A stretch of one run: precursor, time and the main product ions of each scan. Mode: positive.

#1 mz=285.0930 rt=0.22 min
strong (>30%): 285.0931 201.9339 150.0139 110.0715
medium (5-30%): 169.9865 156.0772 149.9933 120.0035 62.9822
weak (<5%): 268.0663 266.0126 212.8520 208.9690 205.9889 187.9571 126.1219 100.0761 90.0398 70.0651 63.0850

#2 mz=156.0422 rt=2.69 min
strong (>30%): 156.0422 113.9638
medium (5-30%): 150.9686 132.9581 131.9745 130.0632 90.9477 74.0967 72.9375
weak (<5%): 115.9643 112.0529 111.9848 108.9585 88.9687

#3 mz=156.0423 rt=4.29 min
strong (>30%): 156.0424 131.9746 113.9639 72.9375
medium (5-30%): 132.9584 130.0630 115.9642 90.9479 74.9378 74.0968
weak (<5%): 150.9693 133.9750 132.9778 114.9675 108.9585 96.9685 64.9043 53.9395

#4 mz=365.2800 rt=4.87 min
strong (>30%): 365.2777 307.2720 262.2136 240.2327 126.0529
medium (5-30%): 330.7472 138.0545 102.8538 94.9451 86.0837

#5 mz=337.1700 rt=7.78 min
strong (>30%): 337.1668 225.0430 203.0216 189.0057 185.0108 174.9900
medium (5-30%): 315.3312 258.9284 240.1948 239.0579 235.9414 211.0242 193.0521 179.0363 170.9950 169.0166 161.9142 157.0158 154.9849 143.0003 140.9844 131.0004 95.0859 95.0531

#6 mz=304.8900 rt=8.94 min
strong (>30%): 90.9768
medium (5-30%): 156.0182 80.0498 74.9389 64.9775

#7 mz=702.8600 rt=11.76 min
strong (>30%): 226.9518 158.9642 90.9767
medium (5-30%): 362.9267
weak (<5%): 294.9390

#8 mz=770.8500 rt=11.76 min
strong (>30%): 226.9518 158.9643 90.9767
medium (5-30%): 362.9268
weak (<5%): 430.9127 294.9380 227.9551

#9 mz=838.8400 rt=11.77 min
strong (>30%): 226.9518 158.9643 90.9767
medium (5-30%): 430.9144 362.9270
weak (<5%): 294.9384

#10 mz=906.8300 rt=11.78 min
strong (>30%): 226.9518 158.9643 90.9767
medium (5-30%): 430.9142 362.9267
weak (<5%): 294.9385

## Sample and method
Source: Mus musculus
Instrument: Q Exactive
Run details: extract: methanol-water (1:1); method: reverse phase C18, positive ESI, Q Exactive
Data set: ABX 3D Mouse Plates 1-16
